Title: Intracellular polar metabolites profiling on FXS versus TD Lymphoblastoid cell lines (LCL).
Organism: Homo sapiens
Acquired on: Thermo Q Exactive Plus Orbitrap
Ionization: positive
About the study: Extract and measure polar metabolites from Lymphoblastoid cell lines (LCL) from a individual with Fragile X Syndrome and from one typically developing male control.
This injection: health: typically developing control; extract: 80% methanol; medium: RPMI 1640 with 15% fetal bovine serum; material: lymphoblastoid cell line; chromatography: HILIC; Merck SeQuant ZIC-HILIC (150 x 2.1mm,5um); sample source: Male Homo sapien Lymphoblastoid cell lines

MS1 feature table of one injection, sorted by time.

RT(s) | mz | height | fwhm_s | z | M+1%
714 | 250.038 | 4.5e4 | 13 | - | -
714 | 244.033 | 4.2e4 | 240 | - | -
714 | 131.082 | 2.8e4 | 92 | - | -
714 | 208.133 | 2.7e4 | 34 | - | -
714 | 155.082 | 2.3e4 | 12 | - | -
714 | 113.060 | 2.2e4 | 19 | - | -
715 | 289.162 | 1.1e5 | 29 | - | -
715 | 156.042 | 1.0e5 | 10 | - | -
715 | 217.105 | 9.7e4 | 9 | - | -
715 | 243.158 | 5.6e4 | 25 | - | -
715 | 405.009 | 3.6e4 | 9 | - | -
715 | 94.046 | 3.4e4 | 26 | - | -
716 | 245.136 | 2.4e5 | 7 | - | -
716 | 598.068 | 3.2e4 | 10 | - | -
716 | 81.070 | 3.0e4 | 83 | - | -
716 | 79.022 | 2.7e4 | 16 | - | -
716 | 211.133 | 2.4e4 | 12 | - | -
716 | 190.159 | 2.2e4 | 13 | - | -
716 | 281.939 | 2.2e4 | 12 | - | -
716 | 284.185 | 1.9e4 | 18 | - | -
718 | 105.034 | 2.3e4 | 41 | - | -
718 | 204.008 | 2.2e4 | 15 | - | -
718 | 116.053 | 2.0e4 | 31 | - | -
718 | 357.934 | 2.0e4 | 10 | - | -
719 | 172.146 | 3.2e4 | 26 | - | -
719 | 302.196 | 3.1e4 | 70 | - | -
719 | 221.074 | 3.1e4 | 38 | - | -
719 | 184.170 | 3.0e4 | 88 | - | -
719 | 102.055 | 2.8e4 | 60 | - | -
719 | 130.155 | 2.6e4 | 45 | - | -
719 | 192.062 | 2.6e4 | 41 | - | -
719 | 87.056 | 2.5e4 | 66 | - | -
719 | 103.095 | 2.5e4 | 12 | - | -
719 | 168.066 | 2.4e4 | 19 | - | -
719 | 96.064 | 2.3e4 | 10 | - | -
719 | 202.144 | 2.1e4 | 18 | - | -
721 | 238.180 | 2.5e4 | 19 | - | -
721 | 260.011 | 2.3e4 | 18 | - | -
722 | 152.057 | 8.1e4 | 54 | - | -
722 | 226.123 | 2.6e4 | 10 | - | -
722 | 210.149 | 2.6e4 | 9 | - | -
722 | 167.082 | 2.6e4 | 39 | - | -
722 | 140.143 | 2.5e4 | 41 | - | -
722 | 146.092 | 2.1e4 | 10 | - | -
724 | 828.423 | 3.7e4 | 18 | - | -
724 | 313.176 | 2.6e4 | 104 | - | -
724 | 207.138 | 2.4e4 | 12 | - | -
724 | 322.274 | 2.1e4 | 10 | - | -
727 | 125.082 | 3.7e4 | 42 | - | -
727 | 163.033 | 3.2e4 | 57 | - | -
727 | 105.074 | 2.5e4 | 9 | - | -
727 | 199.132 | 2.4e4 | 15 | - | -
727 | 228.159 | 2.2e4 | 22 | - | -
727 | 186.185 | 2.0e4 | 25 | - | -
728 | 130.164 | 4.2e4 | 61 | - | -
728 | 140.021 | 3.1e4 | 12 | - | -
728 | 177.127 | 3.1e4 | 73 | - | -
728 | 282.243 | 2.6e4 | 34 | - | -
728 | 187.108 | 2.3e4 | 12 | - | -
728 | 254.175 | 2.2e4 | 13 | - | -
728 | 258.206 | 2.0e4 | 16 | - | -
730 | 94.046 | 4.2e4 | 32 | - | -
730 | 182.118 | 2.9e4 | 22 | - | -
730 | 180.904 | 2.8e4 | 58 | - | -
730 | 203.184 | 2.4e4 | 10 | - | -
731 | 223.180 | 3.3e4 | 32 | - | -
731 | 280.162 | 2.7e4 | 41 | - | -
733 | 300.202 | 2.6e4 | 32 | - | -
733 | 204.008 | 2.5e4 | 13 | - | -
733 | 244.191 | 2.5e4 | 18 | - | -
733 | 88.048 | 2.4e4 | 12 | - | -
733 | 117.139 | 2.3e4 | 19 | - | -
733 | 219.983 | 2.1e4 | 16 | - | -
734 | 262.907 | 1.0e5 | 80 | - | -
734 | 303.921 | 4.7e4 | 73 | - | -
734 | 197.009 | 3.1e4 | 29 | - | -
734 | 123.117 | 2.4e4 | 19 | - | -
734 | 226.123 | 2.3e4 | 7 | - | -
734 | 197.129 | 2.3e4 | 18 | - | -
734 | 200.237 | 2.3e4 | 15 | - | -
734 | 482.405 | 2.1e4 | 7 | - | -
734 | 216.159 | 1.9e4 | 10 | - | -
737 | 322.965 | 3.4e4 | 80 | - | -
737 | 121.076 | 2.4e4 | 19 | - | -
738 | 142.948 | 3.1e5 | 86 | - | -
738 | 297.916 | 3.3e4 | 29 | - | -
738 | 221.017 | 3.3e4 | 48 | - | -
738 | 79.022 | 2.4e4 | 23 | - | -
740 | 126.078 | 1.9e4 | 19 | - | -
741 | 160.076 | 2.2e5 | 45 | - | -
741 | 251.160 | 1.1e5 | 28 | - | -
741 | 255.097 | 5.3e4 | 39 | - | -
741 | 130.163 | 3.6e4 | 67 | - | -
741 | 155.082 | 2.4e4 | 20 | - | -
743 | 242.999 | 5.5e4 | 82 | - | -
743 | 204.123 | 2.8e4 | 10 | - | -
743 | 125.082 | 2.7e4 | 41 | - | -
743 | 186.222 | 2.6e4 | 47 | - | -
743 | 208.133 | 2.4e4 | 31 | - | -
744 | 186.944 | 4.1e4 | 44 | - | -
744 | 290.269 | 3.0e4 | 177 | - | -
744 | 241.184 | 2.6e4 | 16 | - | -
744 | 146.092 | 2.4e4 | 10 | - | -
746 | 220.925 | 3.8e4 | 114 | - | -
746 | 181.031 | 3.1e4 | 20 | - | -
746 | 188.092 | 2.8e4 | 13 | - | -
746 | 309.227 | 2.5e4 | 34 | - | -
747 | 177.102 | 6.9e4 | 44 | - | -
747 | 137.096 | 3.1e4 | 32 | - | -
747 | 288.253 | 2.9e4 | 23 | - | -
747 | 210.149 | 2.6e4 | 32 | - | -
747 | 97.048 | 2.6e4 | 45 | - | -
749 | 228.123 | 2.1e4 | 15 | - | -
750 | 383.217 | 3.7e4 | 183 | - | -
750 | 298.238 | 2.5e4 | 10 | - | -
752 | 170.092 | 2.4e4 | 7 | - | -
752 | 216.123 | 2.3e4 | 31 | - | -
753 | 246.181 | 2.4e5 | 18 | - | -
753 | 270.148 | 3.5e4 | 23 | - | -
753 | 154.098 | 2.3e4 | 10 | - | -
754 | 360.033 | 1.4e5 | 10 | - | -
754 | 385.073 | 7.3e4 | 13 | - | -
754 | 464.019 | 5.2e4 | 13 | - | -
754 | 388.023 | 4.7e4 | 12 | - | -
754 | 407.055 | 4.4e4 | 13 | - | -
754 | 442.023 | 3.6e4 | 9 | - | -
754 | 286.056 | 3.5e4 | 10 | - | -
754 | 258.110 | 3.1e4 | 10 | - | -
754 | 687.109 | 3.0e4 | 7 | - | -
754 | 225.149 | 2.3e4 | 28 | - | -
754 | 138.128 | 2.2e4 | 29 | - | -
756 | 365.105 | 2.7e5 | 18 | 1 | 13
756 | 84.081 | 2.6e5 | 22 | - | -
756 | 304.066 | 2.0e5 | 10 | - | -
756 | 555.147 | 1.1e5 | 7 | - | -
756 | 250.051 | 9.3e4 | 42 | - | -
756 | 276.071 | 5.7e4 | 10 | - | -
756 | 665.129 | 5.5e4 | 9 | - | -
756 | 212.087 | 4.5e4 | 70 | - | -
756 | 212.055 | 3.2e4 | 6 | - | -
756 | 401.050 | 3.0e4 | 10 | - | -
756 | 150.113 | 2.9e4 | 91 | - | -
756 | 358.233 | 2.7e4 | 63 | - | -
756 | 236.164 | 2.6e4 | 58 | - | -
756 | 309.094 | 2.5e4 | 10 | - | -
757 | 366.041 | 1.7e5 | 13 | - | -
757 | 198.124 | 5.5e4 | 107 | - | -
757 | 191.103 | 4.8e4 | 22 | - | -
757 | 212.085 | 4.8e4 | 137 | - | -
757 | 358.200 | 4.7e4 | 13 | - | -
757 | 381.079 | 3.3e4 | 13 | - | -
757 | 207.138 | 2.9e4 | 28 | - | -
757 | 109.065 | 2.4e4 | 12 | - | -
759 | 212.106 | 5.2e4 | 53 | - | -
759 | 171.138 | 2.8e4 | 23 | - | -
759 | 429.279 | 2.7e4 | 20 | - | -
759 | 284.185 | 2.6e4 | 39 | - | -
760 | 143.049 | 3.5e4 | 92 | - | -
760 | 173.129 | 3.4e4 | 286 | - | -
760 | 227.164 | 2.8e4 | 37 | - | -
760 | 187.144 | 2.5e4 | 29 | - | -
762 | 139.018 | 3.6e5 | 86 | - | -
762 | 190.050 | 3.4e4 | 275 | - | -
762 | 126.103 | 2.7e4 | 77 | - | -
762 | 91.030 | 2.4e4 | 48 | - | -
763 | 224.164 | 3.3e4 | 152 | - | -
763 | 74.072 | 3.3e4 | 38 | - | -
763 | 282.243 | 3.2e4 | 53 | - | -
763 | 220.178 | 2.7e4 | 19 | - | -
765 | 197.008 | 3.2e4 | 22 | - | -
765 | 117.066 | 3.0e4 | 28 | - | -
765 | 377.229 | 2.6e4 | 34 | - | -
766 | 159.117 | 3.2e4 | 10 | - | -
766 | 271.227 | 2.3e4 | 15 | - | -
768 | 322.274 | 2.7e4 | 18 | - | -
768 | 190.123 | 2.4e4 | 7 | - | -
768 | 222.149 | 2.3e4 | 47 | - | -
768 | 97.048 | 2.3e4 | 9 | - | -
769 | 180.904 | 3.2e4 | 153 | - | -
769 | 146.093 | 3.0e4 | 10 | - | -
769 | 221.017 | 2.7e4 | 22 | - | -
769 | 132.166 | 2.5e4 | 13 | - | -
771 | 828.088 | 6.1e4 | 23 | - | -
771 | 221.074 | 2.8e4 | 25 | - | -
771 | 389.345 | 2.6e4 | 16 | - | -
771 | 188.092 | 2.5e4 | 20 | - | -
772 | 157.028 | 2.9e4 | 22 | - | -
772 | 244.191 | 2.8e4 | 34 | - | -
772 | 212.128 | 2.7e4 | 20 | - | -
772 | 157.989 | 2.5e4 | 32 | - | -
772 | 300.202 | 2.3e4 | 25 | - | -
773 | 280.162 | 3.0e4 | 34 | - | -
773 | 205.004 | 2.8e4 | 18 | - | -
773 | 238.188 | 2.1e4 | 13 | - | -
775 | 79.022 | 3.2e4 | 22 | - | -
775 | 284.961 | 3.2e4 | 50 | - | -
775 | 152.082 | 3.1e4 | 96 | - | -
776 | 252.144 | 4.1e4 | 60 | - | -
776 | 175.090 | 2.3e4 | 7 | - | -
776 | 258.206 | 2.1e4 | 9 | - | -
778 | 105.074 | 2.9e4 | 29 | - | -
778 | 155.082 | 2.6e4 | 51 | - | -
778 | 154.098 | 2.1e4 | 12 | - | -
779 | 135.081 | 2.6e4 | 23 | - | -
781 | 153.102 | 3.3e4 | 123 | - | -
782 | 175.113 | 1.7e5 | 26 | - | -
782 | 175.129 | 7.5e4 | 20 | - | -
782 | 175.106 | 4.9e4 | 20 | - | -
782 | 175.142 | 4.4e4 | 28 | - | -
782 | 221.186 | 4.1e4 | 72 | - | -
782 | 218.186 | 4.0e4 | 39 | - | -
782 | 130.155 | 3.5e4 | 29 | - | -
782 | 123.117 | 3.4e4 | 38 | - | -
782 | 213.075 | 2.8e4 | 15 | - | -
782 | 223.181 | 2.7e4 | 22 | - | -
782 | 159.116 | 2.5e4 | 12 | - | -
782 | 165.112 | 2.5e4 | 19 | - | -
784 | 204.226 | 5.0e4 | 41 | - | -
784 | 157.080 | 4.0e4 | 26 | - | -
784 | 94.046 | 3.9e4 | 51 | - | -
784 | 133.086 | 3.5e4 | 165 | - | -
784 | 109.065 | 3.3e4 | 23 | - | -
784 | 297.242 | 3.1e4 | 54 | - | -
784 | 133.076 | 2.2e4 | 31 | - | -
784 | 228.159 | 2.1e4 | 13 | - | -
785 | 216.123 | 3.3e4 | 34 | - | -
787 | 219.109 | 2.6e5 | 23 | - | -
787 | 130.098 | 1.9e5 | 29 | - | -
787 | 158.092 | 1.7e5 | 22 | - | -
787 | 219.083 | 1.3e5 | 25 | - | -
787 | 295.078 | 7.0e4 | 22 | - | -
787 | 317.047 | 4.9e4 | 20 | - | -
787 | 254.092 | 3.1e4 | 15 | - | -
787 | 286.958 | 2.6e4 | 13 | - | -
788 | 237.081 | 6.2e4 | 25 | - | -
788 | 349.230 | 6.0e4 | 13 | - | -
788 | 124.044 | 4.4e4 | 248 | - | -
788 | 202.144 | 3.5e4 | 53 | - | -
788 | 122.060 | 3.1e4 | 102 | - | -
788 | 157.108 | 3.0e4 | 28 | - | -
788 | 288.253 | 2.7e4 | 13 | - | -
788 | 215.094 | 2.7e4 | 28 | - | -
788 | 187.096 | 2.1e4 | 13 | - | -
790 | 238.115 | 7.9e4 | 29 | - | -
790 | 175.109 | 7.7e4 | 26 | - | -
790 | 317.060 | 6.5e4 | 26 | - | -
790 | 175.135 | 5.7e4 | 25 | - | -
790 | 179.090 | 3.6e4 | 15 | - | -
790 | 225.148 | 3.1e4 | 17 | - | -
790 | 175.044 | 3.1e4 | 20 | - | -
791 | 198.104 | 4.0e4 | 17 | - | -
791 | 277.073 | 3.3e4 | 15 | - | -
791 | 164.115 | 2.7e4 | 28 | - | -
791 | 259.190 | 2.7e4 | 10 | - | -
792 | 828.255 | 4.3e4 | 15 | - | -
794 | 171.138 | 3.0e4 | 22 | - | -
795 | 200.165 | 3.3e4 | 120 | - | -
795 | 131.156 | 3.0e4 | 61 | - | -
795 | 205.004 | 3.0e4 | 50 | - | -
797 | 130.155 | 4.2e4 | 12 | - | -
797 | 74.072 | 3.7e4 | 31 | - | -
797 | 150.113 | 3.4e4 | 53 | - | -
797 | 246.243 | 3.1e4 | 7 | - | -
797 | 298.238 | 3.1e4 | 22 | - | -
797 | 120.081 | 2.1e4 | 13 | - | -
798 | 169.097 | 3.1e4 | 22 | - | -
798 | 302.196 | 3.0e4 | 60 | - | -
798 | 227.164 | 2.9e4 | 32 | - | -
798 | 237.170 | 2.3e4 | 15 | - | -
800 | 112.095 | 4.2e4 | 200 | - | -
800 | 523.998 | 3.6e4 | 7 | - | -
800 | 146.092 | 3.1e4 | 16 | - | -
800 | 200.237 | 2.6e4 | 15 | - | -
800 | 91.030 | 2.5e4 | 18 | - | -
801 | 114.111 | 4.2e4 | 124 | - | -
801 | 212.128 | 3.0e4 | 26 | - | -
801 | 79.022 | 2.8e4 | 56 | - | -
801 | 165.091 | 2.7e4 | 20 | - | -
801 | 828.088 | 2.5e4 | 16 | - | -
801 | 205.086 | 2.2e4 | 15 | - | -
801 | 165.102 | 2.1e4 | 10 | - | -
803 | 201.973 | 8.2e4 | 266 | - | -
803 | 284.961 | 3.9e4 | 31 | - | -
803 | 186.222 | 3.5e4 | 36 | - | -
803 | 827.921 | 3.3e4 | 13 | - | -
804 | 226.123 | 3.4e4 | 76 | - | -
804 | 143.049 | 3.3e4 | 66 | - | -
804 | 103.956 | 2.8e4 | 28 | - | -
804 | 126.128 | 2.7e4 | 22 | - | -
804 | 209.138 | 2.6e4 | 15 | - | -
806 | 200.201 | 3.1e4 | 127 | - | -
806 | 429.279 | 2.9e4 | 18 | - | -
807 | 208.133 | 3.7e4 | 47 | - | -
807 | 137.065 | 3.2e4 | 15 | - | -
807 | 152.100 | 2.1e4 | 16 | - | -
810 | 252.144 | 3.3e4 | 28 | - | -
810 | 140.143 | 2.8e4 | 16 | - | -
811 | 189.135 | 1.1e5 | 23 | - | -
811 | 204.087 | 2.4e4 | 13 | - | -
811 | 225.185 | 2.2e4 | 13 | - | -
813 | 110.097 | 2.7e4 | 48 | - | -
813 | 175.090 | 1.9e4 | 10 | - | -
814 | 223.169 | 2.7e4 | 19 | - | -
814 | 119.040 | 2.7e4 | 16 | - | -
814 | 166.098 | 2.2e4 | 16 | - | -
816 | 252.163 | 3.0e4 | 13 | - | -
816 | 97.048 | 2.9e4 | 57 | - | -
816 | 105.074 | 2.3e4 | 16 | - | -
817 | 204.123 | 2.6e4 | 39 | - | -
817 | 523.998 | 2.3e4 | 10 | - | -
819 | 303.921 | 4.3e4 | 101 | - | -
819 | 185.128 | 2.6e4 | 9 | - | -
819 | 251.200 | 2.4e4 | 12 | - | -
819 | 187.108 | 2.0e4 | 9 | - | -
820 | 87.056 | 3.4e4 | 134 | - | -
822 | 212.106 | 4.3e4 | 44 | - | -
823 | 94.046 | 3.1e4 | 15 | - | -
823 | 284.185 | 3.0e4 | 25 | - | -
823 | 288.253 | 2.4e4 | 12 | - | -
823 | 170.154 | 2.4e4 | 13 | - | -
825 | 212.128 | 2.6e4 | 18 | - | -
825 | 259.190 | 2.4e4 | 13 | - | -
825 | 158.922 | 2.0e4 | 15 | - | -
826 | 74.099 | 3.4e4 | 28 | - | -
826 | 377.229 | 2.7e4 | 20 | - | -
826 | 203.184 | 2.4e4 | 18 | - | -
826 | 251.164 | 2.2e4 | 10 | - | -
826 | 171.102 | 2.1e4 | 13 | - | -
827 | 220.178 | 3.2e4 | 41 | - | -
827 | 222.149 | 3.0e4 | 26 | - | -
827 | 272.222 | 2.5e4 | 42 | - | -
827 | 370.201 | 2.3e4 | 20 | - | -
827 | 183.149 | 1.9e4 | 9 | - | -
830 | 135.081 | 3.3e4 | 37 | - | -
830 | 171.138 | 3.0e4 | 26 | - | -
830 | 103.956 | 2.7e4 | 15 | - | -
830 | 238.180 | 2.5e4 | 25 | - | -
830 | 284.889 | 2.4e4 | 13 | - | -
832 | 280.162 | 3.7e4 | 118 | - | -
832 | 244.191 | 2.9e4 | 13 | - | -
832 | 237.170 | 2.9e4 | 23 | - | -
832 | 188.092 | 2.8e4 | 26 | - | -
833 | 220.925 | 3.7e4 | 120 | - | -
833 | 340.268 | 2.9e4 | 41 | - | -
833 | 113.060 | 2.7e4 | 82 | - | -
833 | 286.958 | 2.6e4 | 31 | - | -
833 | 165.091 | 2.5e4 | 61 | - | -
833 | 155.082 | 2.5e4 | 23 | - | -
833 | 157.989 | 2.1e4 | 10 | - | -
835 | 119.090 | 2.7e4 | 20 | - | -
836 | 130.154 | 4.5e4 | 226 | - | -
836 | 195.974 | 2.9e4 | 130 | - | -
836 | 225.148 | 2.9e4 | 42 | - | -
836 | 284.961 | 2.7e4 | 35 | - | -
836 | 138.128 | 2.6e4 | 28 | - | -
836 | 196.133 | 2.6e4 | 37 | - | -
836 | 295.227 | 2.2e4 | 18 | - | -
836 | 124.053 | 2.2e4 | 7 | - | -
838 | 182.024 | 2.1e4 | 10 | - | -
839 | 197.154 | 2.7e4 | 6 | - | -
839 | 197.129 | 2.6e4 | 13 | - | -
839 | 169.097 | 2.2e4 | 10 | - | -
841 | 236.164 | 2.8e4 | 7 | - | -
841 | 313.176 | 2.8e4 | 13 | - | -
841 | 190.126 | 2.7e4 | 45 | - | -
841 | 298.237 | 2.4e4 | 10 | - | -
842 | 223.955 | 8.6e4 | 152 | - | -
842 | 261.221 | 3.3e4 | 207 | - | -
842 | 153.102 | 3.1e4 | 23 | - | -
842 | 183.078 | 2.6e4 | 13 | - | -
842 | 171.157 | 2.4e4 | 10 | - | -
842 | 213.148 | 2.3e4 | 31 | - | -
842 | 96.064 | 2.1e4 | 15 | - | -
844 | 217.950 | 5.9e4 | 131 | - | -
844 | 137.096 | 3.9e4 | 99 | - | -
844 | 212.105 | 3.8e4 | 37 | - | -
844 | 233.078 | 2.4e4 | 12 | - | -
845 | 241.184 | 2.6e4 | 20 | - | -
845 | 182.154 | 2.5e4 | 9 | - | -
845 | 143.107 | 2.4e4 | 6 | - | -
846 | 221.186 | 3.0e4 | 13 | - | -
846 | 272.222 | 2.9e4 | 31 | - | -
846 | 188.107 | 2.7e4 | 12 | - | -
846 | 226.904 | 2.5e4 | 61 | - | -
849 | 221.017 | 3.3e4 | 91 | - | -
849 | 95.050 | 3.3e4 | 32 | - | -
849 | 254.175 | 2.8e4 | 58 | - | -
849 | 102.055 | 2.5e4 | 31 | - | -
849 | 288.253 | 2.3e4 | 10 | - | -
849 | 146.092 | 2.2e4 | 32 | - | -
849 | 178.086 | 2.1e4 | 22 | - | -
849 | 149.014 | 1.8e4 | 9 | - | -
851 | 710.077 | 5.0e4 | 6 | - | -
851 | 130.155 | 4.5e4 | 26 | - | -
851 | 157.080 | 3.2e4 | 16 | - | -
851 | 122.060 | 2.7e4 | 20 | - | -
851 | 205.004 | 2.3e4 | 12 | - | -
851 | 200.237 | 2.2e4 | 9 | - | -
852 | 236.164 | 2.8e4 | 6 | - | -
852 | 234.918 | 2.3e4 | 16 | - | -
